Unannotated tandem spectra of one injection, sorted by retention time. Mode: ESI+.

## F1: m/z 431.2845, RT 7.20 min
mz = [133.0862, 207.0549, 251.0798, 406.2630, 428.2742, 428.7770, 429.3212, 431.2819];
intensity = [5, 4, 4, 5, 33, 31, 100, 46];

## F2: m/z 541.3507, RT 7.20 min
mz = [87.0481, 89.0615, 102.0687, 125.0967, 133.0860, 144.0765, 166.0939, 177.1132, 188.1037, 221.1358, 241.2155, 277.0991, 333.1952, 353.2084, 371.2151, 459.3049, 538.3416, 538.8407, 539.3505, 539.6422, 539.8492, 541.3501];
intensity = [1, 3, 1, 1, 4, 1, 1, 2, 1, 1, 1, 1, 1, 1, 1, 1, 10, 4, 4, 1, 1, 100];

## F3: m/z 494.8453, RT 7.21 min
mz = [89.0615, 124.0857, 133.0851, 144.0816, 177.1132, 188.1010, 221.1371, 233.0736, 241.2177, 251.0769, 271.1309, 333.1882, 419.2188, 472.2923, 481.2747, 492.3044, 492.8069, 493.2458, 493.3066];
intensity = [40, 17, 100, 22, 41, 18, 18, 16, 15, 28, 15, 31, 18, 25, 18, 23, 22, 17, 26];

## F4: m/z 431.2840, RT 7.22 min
mz = [89.0609, 133.0876, 428.2747, 428.7778, 429.3215, 431.2826];
intensity = [6, 5, 31, 29, 100, 42];

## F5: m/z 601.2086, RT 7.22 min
mz = [89.0616, 133.0879, 149.0620, 166.0926, 177.1110, 233.0793, 234.0820, 365.1362, 381.0978, 382.1001, 428.2750, 479.1717, 480.1789, 599.3578, 601.2086];
intensity = [2, 5, 1, 1, 3, 22, 3, 3, 28, 5, 2, 11, 3, 2, 100];

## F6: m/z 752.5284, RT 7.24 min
mz = [749.5074, 752.5265];
intensity = [2, 100];

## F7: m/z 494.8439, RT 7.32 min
mz = [89.0609, 102.0678, 133.0876, 144.0779, 166.0912, 177.1134, 221.1461, 233.0711, 251.0815, 265.1705, 296.1918, 333.1935, 377.2152, 415.2727, 419.2260, 459.3062, 472.2978, 472.7958, 492.3078, 492.3760, 493.3068];
intensity = [60, 19, 100, 19, 20, 48, 26, 24, 26, 18, 18, 35, 23, 21, 17, 17, 19, 24, 56, 17, 32];

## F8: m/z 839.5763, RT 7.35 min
mz = [133.0853, 839.5767];
intensity = [1, 100];

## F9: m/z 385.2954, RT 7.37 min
mz = [100.9922, 145.0187, 161.0675, 163.0302, 181.0401, 183.0813, 196.0889, 207.0556, 225.0627, 233.0719, 249.1161, 251.0819, 271.1289, 277.0981, 293.1447, 303.1114, 318.2094, 321.1218, 362.2350, 362.7391, 366.1614, 385.2957];
intensity = [2, 1, 3, 2, 3, 2, 2, 6, 2, 9, 2, 8, 2, 7, 2, 3, 2, 4, 6, 5, 2, 100];

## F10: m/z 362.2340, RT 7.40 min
mz = [89.0243, 105.0340, 119.0017, 161.0629, 163.0292, 181.0400, 183.0799, 189.0443, 205.0920, 207.0552, 227.1044, 233.0695, 249.1182, 251.0805, 271.1369, 274.1786, 277.0986, 303.1122, 321.1239, 340.2212, 340.7220, 362.2344];
intensity = [3, 3, 2, 8, 7, 4, 6, 9, 3, 13, 5, 9, 5, 18, 4, 3, 18, 5, 6, 9, 5, 100];

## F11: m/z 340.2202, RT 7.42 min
mz = [105.0349, 145.0157, 161.0640, 163.0285, 163.0754, 183.0762, 189.0421, 205.0941, 207.0551, 218.1002, 227.1029, 233.0658, 249.1152, 251.0820, 252.0843, 274.1891, 277.0964, 295.1111, 318.2063, 318.7090, 321.1241, 340.2220];
intensity = [13, 4, 6, 7, 20, 9, 4, 4, 15, 3, 6, 11, 7, 27, 4, 3, 15, 3, 13, 4, 6, 100];

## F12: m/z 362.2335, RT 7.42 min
mz = [105.0350, 145.0836, 149.0231, 161.0659, 163.0275, 181.0388, 183.0745, 189.0448, 205.0939, 207.0550, 227.1035, 233.0693, 249.1189, 251.0810, 252.1712, 271.1329, 277.0934, 318.2092, 321.1231, 340.2224, 340.7264, 362.2344];
intensity = [5, 3, 3, 11, 6, 4, 6, 8, 5, 12, 6, 12, 3, 23, 4, 7, 11, 3, 9, 8, 7, 100];

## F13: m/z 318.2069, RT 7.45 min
mz = [105.0346, 106.0345, 137.0101, 145.0189, 149.0598, 150.0652, 161.0618, 163.0266, 181.0381, 183.0803, 189.0484, 205.0939, 207.0555, 225.0593, 227.1041, 233.0708, 251.0819, 277.0975, 296.1916, 296.6949, 318.2066];
intensity = [13, 4, 4, 5, 33, 19, 22, 8, 7, 12, 14, 18, 25, 4, 21, 29, 36, 25, 16, 6, 100];

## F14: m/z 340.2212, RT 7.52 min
mz = [105.0343, 161.0656, 163.0287, 163.0771, 181.0385, 183.0784, 189.0439, 205.0928, 207.0536, 225.0673, 227.1034, 233.0688, 249.1167, 251.0807, 252.1645, 274.1796, 277.0961, 280.2650, 298.2801, 318.2095, 321.1181, 340.2207];
intensity = [20, 11, 7, 26, 5, 11, 11, 6, 20, 6, 8, 15, 9, 29, 5, 5, 16, 4, 8, 6, 7, 100];

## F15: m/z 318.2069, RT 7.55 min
mz = [105.0338, 137.0141, 145.0173, 149.0598, 150.0646, 151.0637, 161.0627, 163.0275, 181.0378, 183.0774, 189.0454, 205.0899, 207.0542, 225.0633, 227.1075, 233.0677, 251.0806, 274.1828, 277.0947, 296.1914, 296.6936, 318.2062];
intensity = [10, 5, 11, 28, 25, 5, 19, 17, 12, 22, 9, 20, 29, 7, 11, 22, 39, 5, 23, 16, 5, 100];

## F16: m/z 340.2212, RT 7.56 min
mz = [105.0343, 161.0655, 163.0266, 163.0757, 181.0373, 183.0776, 189.0425, 196.0850, 207.0551, 227.1022, 233.0719, 249.1173, 251.0832, 277.0975, 280.2633, 298.2741, 303.1109, 318.2079, 318.7083, 321.1239, 338.1128, 340.2195];
intensity = [37, 10, 6, 30, 8, 9, 5, 5, 8, 6, 20, 5, 24, 14, 19, 15, 8, 21, 7, 8, 7, 100];

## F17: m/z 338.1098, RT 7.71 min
mz = [149.0608, 338.1102];
intensity = [19, 100];

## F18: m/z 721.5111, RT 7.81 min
mz = [144.0657, 227.1292, 337.1107, 719.4276, 719.4618, 721.5109];
intensity = [2, 2, 2, 4, 5, 100];

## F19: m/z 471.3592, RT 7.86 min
mz = [123.1168, 127.0710, 143.0718, 383.3433, 453.3298, 454.3362];
intensity = [31, 31, 46, 36, 100, 46];

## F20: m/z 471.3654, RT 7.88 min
mz = [143.0682, 145.0999, 383.3296, 385.1088, 453.3313, 469.3349, 471.3695];
intensity = [5, 4, 6, 4, 5, 8, 100];

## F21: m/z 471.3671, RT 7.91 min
mz = [135.1127, 189.1118, 203.1808, 409.3153, 453.3292, 455.3498, 471.3683];
intensity = [4, 4, 4, 3, 6, 7, 100];

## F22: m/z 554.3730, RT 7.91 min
mz = [133.0857, 551.3754, 552.3953, 554.3757];
intensity = [4, 7, 4, 100];

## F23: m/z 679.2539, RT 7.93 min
mz = [337.1064, 338.1080, 365.1380, 366.1413, 677.4849];
intensity = [49, 7, 100, 25, 46];

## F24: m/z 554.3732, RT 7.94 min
mz = [133.0896, 551.3851, 554.3748];
intensity = [8, 12, 100];

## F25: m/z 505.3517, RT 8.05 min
mz = [337.1747, 502.3838, 503.2890, 503.3374, 503.3845, 505.3525];
intensity = [4, 73, 6, 7, 22, 100];

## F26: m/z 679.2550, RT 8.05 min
mz = [337.1064, 338.1096, 365.1379, 366.1410, 677.4843];
intensity = [57, 14, 100, 32, 43];

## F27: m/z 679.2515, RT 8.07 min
mz = [337.1040, 338.1063, 365.1373, 366.1408, 677.4150, 677.4864];
intensity = [43, 13, 100, 16, 5, 31];

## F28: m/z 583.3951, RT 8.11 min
mz = [133.0850, 189.1114, 267.1620, 337.1028, 475.9966, 483.3709, 558.0208, 581.3292, 581.3961, 583.3939];
intensity = [7, 4, 4, 4, 3, 8, 14, 4, 5, 100];

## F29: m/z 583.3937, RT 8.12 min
mz = [267.1600, 317.1739, 365.1468, 483.3678, 484.3492, 558.0210, 580.3788, 581.3550, 581.4201, 583.3947];
intensity = [5, 3, 2, 4, 2, 9, 5, 2, 3, 100];

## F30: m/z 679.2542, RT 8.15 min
mz = [337.1059, 338.1080, 365.1376, 366.1395, 367.1415, 677.4816];
intensity = [51, 11, 100, 23, 5, 7];

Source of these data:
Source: Homo sapiens
Acquired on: maXis
Preparation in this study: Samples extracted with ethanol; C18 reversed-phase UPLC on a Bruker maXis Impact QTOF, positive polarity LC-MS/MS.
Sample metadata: material: skin swab; clinical group: healthy late preterm infant; method: C18 RP-UPLC maXis Impact positive mode
Repository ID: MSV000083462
